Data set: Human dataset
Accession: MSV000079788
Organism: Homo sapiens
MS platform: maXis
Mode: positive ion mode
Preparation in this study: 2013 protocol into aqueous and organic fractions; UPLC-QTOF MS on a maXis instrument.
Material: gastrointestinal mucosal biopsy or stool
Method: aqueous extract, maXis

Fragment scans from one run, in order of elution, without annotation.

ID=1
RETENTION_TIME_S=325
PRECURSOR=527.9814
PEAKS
[102.069,53],[124.081,25],[133.088,100],[144.078,37],[146.096,29],[166.092,14],
[177.114,74],[178.118,11],[188.103,13],[199.127,12],[219.127,13],[221.136,13],
[232.121,11],[233.068,12],[243.125,19],[349.183,23],[393.211,18],[437.244,17],
[463.245,15],[479.258,11],[481.262,13],[525.280,19]

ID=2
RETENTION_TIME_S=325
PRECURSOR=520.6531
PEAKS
[102.068,31],[124.082,26],[131.067,9],[133.087,100],[146.093,31],[155.101,27],
[161.046,9],[161.074,10],[164.100,9],[166.090,10],[168.116,10],[175.101,12],
[177.113,47],[196.079,9],[221.143,9],[222.140,14],[239.099,10],[240.115,9],
[316.809,9],[359.119,9],[423.696,10],[435.226,10]

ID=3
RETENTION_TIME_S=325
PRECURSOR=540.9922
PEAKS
[102.068,64],[111.073,17],[113.061,9],[124.082,51],[133.088,100],[144.078,43],
[146.095,22],[155.099,25],[166.092,10],[168.111,12],[177.115,88],[178.119,13],
[188.107,10],[196.088,11],[221.143,13],[265.166,11],[305.163,10],[331.177,8],
[393.213,13],[437.237,14],[481.270,13],[525.295,14]

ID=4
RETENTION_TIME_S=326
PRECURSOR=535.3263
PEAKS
[51.952,4],[102.068,51],[111.073,13],[113.062,7],[115.076,7],[117.093,5],
[124.080,18],[131.070,8],[133.087,100],[134.090,8],[135.094,4],[144.078,9],
[146.095,11],[155.101,10],[168.110,6],[175.096,5],[177.113,37],[188.101,5],
[199.132,7],[221.142,13],[305.160,4],[463.247,5]

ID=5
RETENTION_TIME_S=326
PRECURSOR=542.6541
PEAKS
[102.068,58],[111.076,12],[124.082,57],[133.086,100],[134.091,12],[144.078,26],
[146.094,34],[166.086,10],[168.108,11],[175.096,9],[177.113,62],[188.106,10],
[199.121,9],[207.057,9],[221.142,16],[265.167,16],[349.190,14],[393.209,15],
[437.240,11],[481.269,22],[540.633,9],[540.957,9]

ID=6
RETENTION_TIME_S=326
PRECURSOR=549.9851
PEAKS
[102.068,46],[111.073,5],[117.092,9],[124.080,33],[131.063,7],[133.086,100],
[134.090,16],[144.078,23],[146.094,20],[152.061,5],[155.099,13],[159.105,6],
[166.091,15],[168.105,5],[174.076,8],[177.113,53],[178.113,7],[188.107,8],
[210.120,5],[221.140,13],[331.175,5],[525.281,7]

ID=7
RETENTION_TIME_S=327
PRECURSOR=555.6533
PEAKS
[102.068,30],[124.081,50],[131.070,17],[133.087,100],[134.093,11],[144.078,34],
[146.095,32],[155.099,12],[166.093,29],[168.105,12],[175.097,12],[177.115,91],
[178.116,14],[188.107,17],[199.125,11],[210.119,15],[221.140,30],[265.164,10],
[331.175,14],[393.209,15],[437.241,18],[481.264,13]

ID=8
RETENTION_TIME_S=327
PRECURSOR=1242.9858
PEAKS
[104.054,32],[129.103,24],[136.076,12],[185.094,16],[238.121,16],[256.131,11],
[258.091,11],[292.080,28],[305.100,46],[339.171,14],[357.179,19],[374.207,11],
[408.106,23],[409.114,13],[431.143,32],[465.131,100],[466.135,21],[467.130,17],
[467.226,11],[485.239,42],[536.169,40],[537.172,20]

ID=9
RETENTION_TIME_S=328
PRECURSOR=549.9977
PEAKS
[102.068,77],[111.072,7],[115.077,7],[117.093,9],[124.080,56],[131.070,6],
[133.087,100],[134.089,12],[144.077,11],[146.093,18],[152.058,8],[155.099,18],
[159.102,8],[166.093,13],[168.106,14],[175.089,7],[177.112,48],[178.112,8],
[188.105,9],[196.083,7],[199.115,7],[221.136,6]

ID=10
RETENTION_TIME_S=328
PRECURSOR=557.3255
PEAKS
[102.069,36],[124.081,14],[131.071,11],[133.087,100],[134.093,7],[144.077,19],
[146.094,16],[155.098,15],[166.089,18],[168.107,12],[175.094,8],[177.113,70],
[221.138,11],[331.178,9],[349.184,8],[393.208,11],[437.235,8],[481.267,10],
[507.280,7],[525.286,7],[555.310,9],[555.640,18]

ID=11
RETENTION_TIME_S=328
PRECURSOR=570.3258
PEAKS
[89.055,11],[102.068,10],[117.091,9],[124.081,40],[133.086,100],[138.034,9],
[144.078,59],[145.018,11],[146.093,25],[160.046,12],[166.091,35],[174.066,10],
[177.111,73],[182.063,10],[188.102,18],[196.087,13],[221.139,11],[240.117,16],
[321.118,10],[349.183,11],[437.230,14],[541.259,12]

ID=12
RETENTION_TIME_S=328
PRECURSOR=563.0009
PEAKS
[102.066,59],[111.072,7],[115.077,9],[124.080,35],[131.071,9],[133.086,100],
[134.090,9],[137.061,10],[144.078,39],[146.092,22],[152.059,9],[155.099,15],
[166.087,22],[174.074,7],[177.112,63],[188.103,19],[190.117,8],[196.085,8],
[221.140,9],[265.173,6],[437.226,8],[525.277,8]

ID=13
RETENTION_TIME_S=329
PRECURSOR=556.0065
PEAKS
[102.002,7],[102.067,23],[111.075,11],[115.071,9],[117.094,10],[124.078,36],
[125.081,7],[133.086,100],[144.077,38],[146.094,41],[166.086,14],[177.113,61],
[178.118,12],[188.102,13],[190.112,9],[210.115,9],[221.141,19],[243.121,9],
[349.187,14],[437.227,7],[481.266,10],[525.290,13]

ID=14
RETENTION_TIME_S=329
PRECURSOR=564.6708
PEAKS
[102.067,40],[111.074,12],[124.081,27],[131.070,9],[133.086,100],[134.090,8],
[139.076,5],[144.076,16],[146.094,14],[152.060,6],[155.099,20],[161.057,5],
[166.093,8],[168.106,7],[174.073,8],[175.093,10],[177.113,62],[188.107,8],
[199.131,6],[221.142,12],[283.172,5],[393.211,6]

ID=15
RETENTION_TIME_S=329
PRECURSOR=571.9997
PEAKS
[102.067,48],[124.082,37],[133.086,100],[134.089,13],[144.076,31],[146.094,27],
[155.100,27],[166.090,20],[177.113,82],[188.100,11],[189.043,10],[210.123,12],
[218.093,9],[221.136,12],[347.166,11],[349.183,13],[394.214,8],[435.212,8],
[437.225,9],[481.265,10],[569.978,11],[570.315,22]

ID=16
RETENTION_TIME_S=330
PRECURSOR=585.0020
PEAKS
[117.088,14],[124.083,18],[133.085,95],[138.032,19],[144.079,100],[146.092,23],
[160.046,20],[166.091,48],[174.077,17],[175.095,17],[177.112,74],[188.106,18],
[210.116,23],[221.140,16],[232.128,19],[240.117,20],[243.113,13],[262.127,19],
[265.164,13],[277.089,18],[331.171,15],[393.215,18]

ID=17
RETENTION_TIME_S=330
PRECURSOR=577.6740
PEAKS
[102.068,44],[110.072,7],[113.058,6],[124.081,35],[133.086,100],[134.094,9],
[139.048,7],[144.077,17],[145.085,6],[146.093,13],[155.100,12],[161.066,9],
[166.090,24],[175.091,15],[177.112,56],[178.117,7],[188.105,11],[221.139,18],
[232.132,7],[265.163,6],[393.212,8],[573.322,6]

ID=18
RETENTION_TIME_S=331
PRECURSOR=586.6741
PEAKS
[102.067,33],[124.080,27],[133.086,100],[134.089,8],[144.077,26],[146.094,24],
[155.099,13],[166.089,20],[168.107,10],[177.113,51],[188.106,11],[210.119,8],
[221.138,23],[349.178,8],[375.199,7],[393.210,11],[435.237,8],[481.264,15],
[525.284,8],[569.330,8],[584.650,13],[584.989,9]

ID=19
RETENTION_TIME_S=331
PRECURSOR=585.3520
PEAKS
[102.067,19],[111.070,10],[117.092,9],[124.082,24],[131.071,11],[133.086,100],
[134.088,13],[144.078,23],[146.094,20],[155.099,12],[159.104,8],[166.090,25],
[175.097,8],[177.113,59],[188.106,9],[212.138,8],[221.137,11],[254.143,8],
[393.215,13],[437.245,15],[481.261,9],[525.286,9]

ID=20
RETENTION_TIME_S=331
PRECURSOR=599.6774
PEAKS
[102.070,18],[131.068,17],[133.086,100],[144.076,60],[166.090,34],[174.072,13],
[175.101,18],[177.113,75],[188.102,31],[204.077,14],[218.102,13],[221.139,44],
[232.133,14],[233.064,16],[240.116,18],[265.163,14],[277.102,16],[303.144,13],
[449.217,15],[507.274,13]

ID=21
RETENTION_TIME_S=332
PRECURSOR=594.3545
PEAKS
[102.068,65],[117.095,9],[124.081,27],[131.069,7],[133.085,100],[134.088,11],
[144.078,32],[146.094,23],[152.059,10],[155.097,11],[159.100,12],[166.091,13],
[168.107,8],[174.071,8],[177.112,65],[178.113,11],[182.062,8],[188.099,7],
[207.050,8],[210.116,8],[221.139,17],[265.161,8]

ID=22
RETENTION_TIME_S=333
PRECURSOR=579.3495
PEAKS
[102.067,41],[103.075,10],[114.056,8],[117.091,11],[124.081,28],[131.071,11],
[133.086,100],[135.088,9],[144.075,8],[146.093,36],[155.101,25],[166.088,16],
[168.109,11],[174.075,8],[175.097,12],[177.113,61],[178.121,8],[179.116,11],
[221.141,17],[251.095,8],[321.212,10],[437.237,8]

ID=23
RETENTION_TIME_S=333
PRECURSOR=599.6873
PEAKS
[102.068,20],[124.081,31],[133.086,100],[137.063,10],[144.078,50],[146.094,29],
[155.101,14],[166.089,32],[175.098,13],[177.112,65],[178.116,12],[188.106,13],
[199.129,12],[221.140,21],[254.142,9],[393.205,13],[419.229,11],[479.261,11],
[481.257,11],[523.275,11],[525.279,9],[569.299,11]

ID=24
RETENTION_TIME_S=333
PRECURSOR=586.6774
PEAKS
[102.069,22],[110.073,13],[111.077,12],[120.079,16],[124.084,26],[131.074,25],
[133.085,100],[146.098,49],[155.097,23],[168.105,14],[177.113,54],[199.099,16],
[215.101,12],[221.138,18],[349.184,17],[393.205,13],[394.205,15],[463.244,12],
[481.276,30],[527.126,15],[540.633,13],[569.398,14]

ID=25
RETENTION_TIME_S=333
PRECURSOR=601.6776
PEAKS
[102.068,30],[111.075,8],[124.080,33],[133.086,100],[134.088,11],[144.076,39],
[146.094,26],[155.100,17],[166.089,26],[175.093,12],[177.113,36],[178.119,11],
[190.118,11],[210.117,8],[221.135,14],[243.120,9],[305.167,10],[437.230,8],
[481.259,8],[569.308,9],[599.320,15],[599.995,8]

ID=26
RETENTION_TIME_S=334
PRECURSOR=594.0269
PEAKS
[99.095,6],[102.067,37],[117.089,8],[124.081,26],[131.067,6],[133.086,100],
[134.092,8],[135.104,7],[144.076,10],[146.094,15],[155.102,20],[157.091,6],
[159.101,8],[166.087,5],[175.092,7],[177.113,26],[178.120,7],[210.115,6],
[221.136,13],[226.158,5],[239.152,7],[359.692,5]

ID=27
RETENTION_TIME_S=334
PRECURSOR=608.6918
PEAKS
[102.068,39],[113.058,11],[117.088,10],[124.081,30],[131.070,8],[133.087,100],
[134.088,14],[144.075,8],[146.095,14],[155.099,20],[166.092,10],[168.108,12],
[174.071,9],[175.093,12],[177.112,37],[178.116,11],[199.126,10],[210.105,8],
[218.103,8],[221.138,18],[463.251,9],[595.319,8]

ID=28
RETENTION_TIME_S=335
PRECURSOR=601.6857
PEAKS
[102.068,27],[103.070,9],[124.081,21],[133.085,100],[144.074,33],[146.093,13],
[155.100,24],[173.085,10],[177.112,39],[188.098,9],[199.123,10],[215.123,16],
[221.140,15],[243.124,12],[287.150,10],[320.183,9],[325.146,9],[349.186,11],
[391.203,9],[393.198,14],[481.265,12],[526.272,10]

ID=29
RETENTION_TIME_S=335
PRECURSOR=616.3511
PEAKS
[102.068,74],[113.060,19],[120.078,20],[124.082,31],[133.086,100],[134.088,13],
[138.035,17],[144.077,66],[146.095,30],[155.100,22],[166.090,25],[168.110,13],
[177.113,80],[190.121,16],[199.130,16],[210.106,16],[221.137,49],[265.164,18],
[552.310,16],[569.304,13],[613.341,17],[614.336,18]

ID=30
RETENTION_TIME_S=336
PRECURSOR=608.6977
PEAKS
[102.068,48],[111.070,24],[124.081,30],[133.085,100],[136.065,20],[139.051,10],
[144.077,18],[146.094,36],[152.056,11],[155.099,33],[166.057,8],[166.087,12],
[175.091,16],[177.111,60],[196.081,10],[199.119,11],[210.122,10],[219.128,10],
[221.138,17],[283.179,10],[287.148,10],[446.892,9]

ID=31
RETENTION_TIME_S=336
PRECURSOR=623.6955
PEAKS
[393.969,4],[455.988,3],[475.991,4],[477.988,7],[540.004,14],[558.015,5],
[622.029,100]

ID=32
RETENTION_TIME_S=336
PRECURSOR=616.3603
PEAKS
[102.067,28],[111.074,13],[124.080,78],[131.071,13],[133.087,100],[144.075,36],
[146.094,30],[155.099,18],[161.052,13],[166.090,20],[177.113,45],[178.112,16],
[179.126,14],[188.098,22],[189.103,14],[207.054,15],[210.113,18],[221.138,23],
[261.124,15],[437.237,25],[507.276,14],[540.028,16]

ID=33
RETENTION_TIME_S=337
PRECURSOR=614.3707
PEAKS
[102.067,26],[122.060,15],[124.086,15],[131.067,21],[133.086,74],[144.076,28],
[146.089,19],[147.047,16],[155.074,15],[159.089,22],[160.047,16],[166.091,51],
[168.105,24],[177.111,100],[181.102,17],[221.139,29],[275.116,16],[319.195,17],
[349.175,22],[353.205,15],[437.240,17],[488.463,18]

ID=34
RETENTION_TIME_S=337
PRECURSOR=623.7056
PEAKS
[393.967,4],[415.969,3],[455.982,4],[475.991,4],[477.985,5],[540.003,15],
[558.013,5],[622.026,100]

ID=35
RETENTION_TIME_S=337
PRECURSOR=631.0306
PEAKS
[102.065,54],[124.080,18],[129.101,19],[133.085,100],[134.088,16],[144.075,44],
[146.094,21],[155.097,19],[166.090,31],[175.097,15],[177.110,71],[178.108,15],
[188.101,29],[196.084,14],[199.120,17],[210.117,19],[221.137,23],[393.195,16],
[428.066,17],[481.272,17],[515.283,17],[629.345,20]

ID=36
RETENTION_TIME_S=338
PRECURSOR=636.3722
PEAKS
[102.066,43],[110.072,17],[120.084,14],[124.079,32],[131.072,30],[133.086,100],
[134.083,13],[144.077,32],[146.093,33],[155.097,15],[159.112,14],[166.091,27],
[177.112,52],[178.114,14],[181.093,13],[199.118,16],[221.137,28],[243.117,20],
[283.175,13],[284.139,15],[305.165,15],[437.232,20]

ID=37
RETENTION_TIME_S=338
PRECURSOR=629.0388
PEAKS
[98.002,16],[102.067,35],[122.072,17],[124.079,38],[133.085,100],[137.057,16],
[144.077,24],[146.092,54],[151.053,17],[166.087,22],[175.102,23],[177.110,32],
[188.104,26],[190.120,23],[221.136,24],[232.133,17],[305.149,18],[343.208,20],
[393.208,19],[489.854,16],[516.299,16],[614.364,16]

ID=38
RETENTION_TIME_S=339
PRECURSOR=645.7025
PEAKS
[102.065,26],[103.069,18],[117.094,22],[124.079,39],[129.102,22],[133.082,100],
[138.080,24],[144.073,21],[152.056,25],[155.096,22],[177.107,74],[178.115,22],
[192.068,16],[210.109,16],[215.130,21],[243.125,18],[243.156,22],[349.183,22],
[435.217,16],[469.384,15],[622.636,16],[644.003,20]

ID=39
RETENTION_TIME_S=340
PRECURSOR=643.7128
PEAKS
[102.066,18],[111.044,15],[111.069,15],[117.089,17],[120.077,15],[121.086,16],
[124.079,26],[131.052,15],[133.085,89],[144.076,26],[146.087,26],[155.095,30],
[177.109,100],[178.114,15],[188.100,22],[210.108,16],[215.136,19],[227.962,17],
[411.178,16],[569.286,18],[602.024,15],[603.008,18]

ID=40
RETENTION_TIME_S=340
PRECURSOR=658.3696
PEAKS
[110.072,17],[124.078,32],[133.085,81],[144.076,100],[146.092,22],[155.097,24],
[166.088,44],[175.090,27],[177.112,64],[188.099,41],[221.140,35],[260.096,19],
[265.158,21],[287.133,22],[300.145,20],[312.154,22],[373.167,21],[442.382,17],
[465.250,16],[485.268,16],[569.300,21],[595.323,18]

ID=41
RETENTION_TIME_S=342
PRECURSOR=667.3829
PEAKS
[102.064,31],[111.071,11],[120.077,15],[124.077,23],[129.101,15],[133.083,22],
[144.072,14],[166.083,11],[168.114,9],[177.107,27],[187.092,9],[199.113,9],
[226.120,9],[239.103,9],[391.715,9],[419.208,10],[455.971,11],[475.975,14],
[530.769,10],[539.993,12],[622.009,100],[623.017,11]

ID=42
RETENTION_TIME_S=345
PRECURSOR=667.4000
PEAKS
[120.085,18],[124.079,16],[133.085,21],[143.069,15],[144.078,14],[145.070,15],
[146.097,13],[159.088,23],[171.115,20],[173.104,13],[177.112,16],[208.062,14],
[221.134,15],[254.071,13],[313.190,15],[327.038,13],[459.153,14],[513.235,15],
[540.004,18],[580.891,13],[622.039,100],[623.029,20]

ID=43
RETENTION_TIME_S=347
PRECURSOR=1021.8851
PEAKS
[102.057,38],[145.096,25],[155.085,23],[173.092,25],[183.076,73],[183.113,22],
[201.088,100],[213.087,30],[217.085,24],[284.124,39],[302.141,29],[330.128,66],
[331.133,23],[413.167,53],[414.171,26],[431.176,50],[443.168,22],[484.204,87],
[485.205,29],[502.213,21],[572.234,24],[589.245,20]

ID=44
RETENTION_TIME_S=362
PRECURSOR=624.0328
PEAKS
[393.969,4],[413.976,3],[455.988,3],[475.994,5],[477.990,7],[540.006,19],
[558.017,6],[622.029,100]

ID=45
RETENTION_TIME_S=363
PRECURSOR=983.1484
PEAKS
[101.068,24],[110.067,23],[120.082,26],[129.101,100],[136.077,28],[195.068,21],
[201.084,40],[208.111,27],[227.068,23],[229.158,21],[235.096,27],[258.156,21],
[274.115,26],[297.123,24],[332.163,29],[341.171,20],[471.222,20],[611.229,22],
[615.169,20],[646.343,23],[668.978,20],[896.624,21]

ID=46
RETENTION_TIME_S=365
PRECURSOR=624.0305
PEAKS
[393.970,5],[455.985,3],[475.992,5],[477.987,7],[540.005,17],[558.015,5],
[622.029,100],[624.034,4]

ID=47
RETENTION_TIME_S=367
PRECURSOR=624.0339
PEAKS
[393.970,4],[413.977,3],[455.987,3],[475.992,5],[477.989,6],[540.005,14],
[558.014,6],[622.029,100]

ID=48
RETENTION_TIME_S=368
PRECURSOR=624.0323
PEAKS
[393.971,5],[415.973,3],[455.987,5],[475.991,6],[477.990,7],[540.005,19],
[558.015,7],[622.029,100],[624.029,3]

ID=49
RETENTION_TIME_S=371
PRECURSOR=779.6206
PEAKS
[101.073,21],[110.072,20],[120.080,69],[129.102,100],[136.078,17],[138.054,18],
[159.090,22],[186.093,17],[194.122,17],[199.105,19],[201.122,22],[209.090,18],
[226.159,19],[238.124,25],[267.150,19],[271.130,21],[279.100,18],[296.135,18],
[410.152,19],[438.232,19],[586.278,18],[687.307,19]

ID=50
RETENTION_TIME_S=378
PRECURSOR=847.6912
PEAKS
[101.073,24],[110.070,24],[120.078,31],[129.104,38],[136.077,100],[149.067,22],
[159.091,41],[166.088,27],[169.097,20],[171.112,24],[172.114,38],[183.146,22],
[197.127,24],[199.107,20],[212.101,26],[216.099,22],[217.137,61],[223.108,30],
[227.107,29],[231.118,31],[245.133,21],[618.337,22]

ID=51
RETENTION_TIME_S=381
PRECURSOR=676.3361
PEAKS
[104.053,54],[120.080,48],[129.104,79],[159.090,28],[188.071,98],[189.077,28],
[203.122,25],[205.100,41],[217.084,81],[245.096,100],[246.100,42],[249.127,30],
[276.134,30],[277.126,29],[300.137,21],[344.164,57],[364.142,25],[365.146,29],
[431.192,22],[477.237,23],[532.291,28],[542.228,28]

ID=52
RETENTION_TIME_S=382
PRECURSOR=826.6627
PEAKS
[110.071,49],[120.082,100],[129.102,74],[136.075,54],[142.063,32],[159.086,46],
[171.077,28],[183.156,25],[186.074,29],[186.124,30],[187.110,29],[213.160,28],
[215.108,26],[226.113,25],[229.094,27],[241.121,31],[242.192,26],[261.162,40],
[352.188,27],[377.223,26],[566.782,26],[613.313,35]

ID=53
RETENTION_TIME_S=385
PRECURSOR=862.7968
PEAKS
[110.073,32],[120.082,100],[129.102,100],[136.076,39],[141.102,38],[157.130,29],
[159.090,38],[165.056,32],[166.087,31],[181.062,28],[185.091,43],[197.126,34],
[214.116,33],[226.115,36],[286.139,27],[341.194,35],[359.161,28],[608.353,35],
[628.331,28],[632.273,27],[807.230,28],[853.444,28]

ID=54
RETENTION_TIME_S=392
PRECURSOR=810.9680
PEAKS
[102.057,34],[110.071,72],[120.081,56],[121.083,24],[129.103,100],[132.083,25],
[136.076,92],[137.083,25],[141.101,20],[155.081,22],[159.092,35],[160.093,25],
[171.118,29],[177.104,24],[183.113,23],[186.086,21],[187.100,23],[195.117,31],
[267.105,22],[312.159,28],[421.200,23],[456.175,21]

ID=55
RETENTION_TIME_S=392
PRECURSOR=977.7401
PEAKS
[120.081,50],[129.103,100],[130.063,22],[136.076,37],[138.053,25],[145.100,22],
[160.090,23],[169.095,24],[185.096,33],[199.103,25],[216.094,28],[226.123,38],
[231.055,30],[233.165,31],[243.137,61],[277.122,27],[300.133,22],[477.209,26],
[568.275,26],[577.270,24],[769.372,24],[784.484,24]

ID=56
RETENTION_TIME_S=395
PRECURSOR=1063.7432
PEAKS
[110.069,21],[120.079,52],[129.102,100],[136.073,34],[159.094,22],[183.149,31],
[187.110,30],[189.090,25],[191.047,26],[197.126,22],[201.121,45],[211.117,24],
[228.129,21],[233.161,44],[240.135,22],[244.093,40],[285.156,25],[315.156,21],
[507.268,22],[815.124,28],[815.394,27],[876.947,21]

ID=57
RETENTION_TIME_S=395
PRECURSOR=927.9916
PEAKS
[98.022,30],[102.053,27],[110.071,28],[120.079,48],[129.101,32],[130.067,30],
[136.075,100],[137.084,34],[159.091,28],[187.109,28],[201.120,27],[202.087,30],
[211.145,29],[217.139,40],[240.130,39],[242.181,36],[261.111,31],[266.120,26],
[274.104,33],[300.151,28],[651.344,27],[731.955,28]

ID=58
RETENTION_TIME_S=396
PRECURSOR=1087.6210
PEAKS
[120.081,100],[129.102,80],[157.098,24],[187.073,28],[198.088,23],[242.151,31],
[243.135,30],[259.107,41],[317.144,24],[356.145,27],[630.426,33],[712.342,28],
[716.439,27],[716.951,40],[772.990,26],[823.507,49],[823.997,62],[840.381,33],
[889.022,28],[889.531,30],[1047.086,25],[1047.607,47]

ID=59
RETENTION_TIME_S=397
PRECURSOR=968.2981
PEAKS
[102.057,15],[120.080,45],[129.101,100],[159.093,21],[173.094,15],[183.114,15],
[187.108,49],[191.049,15],[214.153,17],[215.101,23],[215.138,14],[228.169,23],
[231.169,16],[233.168,24],[240.132,15],[244.087,21],[261.162,15],[286.140,15],
[347.094,17],[356.233,20],[357.169,14],[462.135,19]

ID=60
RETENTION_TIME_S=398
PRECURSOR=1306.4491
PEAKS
[110.074,35],[120.080,100],[129.102,80],[136.075,48],[189.123,48],[191.111,32],
[200.096,32],[201.122,39],[226.153,39],[231.112,33],[240.097,36],[266.161,47],
[284.123,61],[656.844,47],[688.649,33],[730.891,61],[875.421,37],[875.481,38],
[879.807,33],[912.816,33],[974.209,58],[1304.384,33]
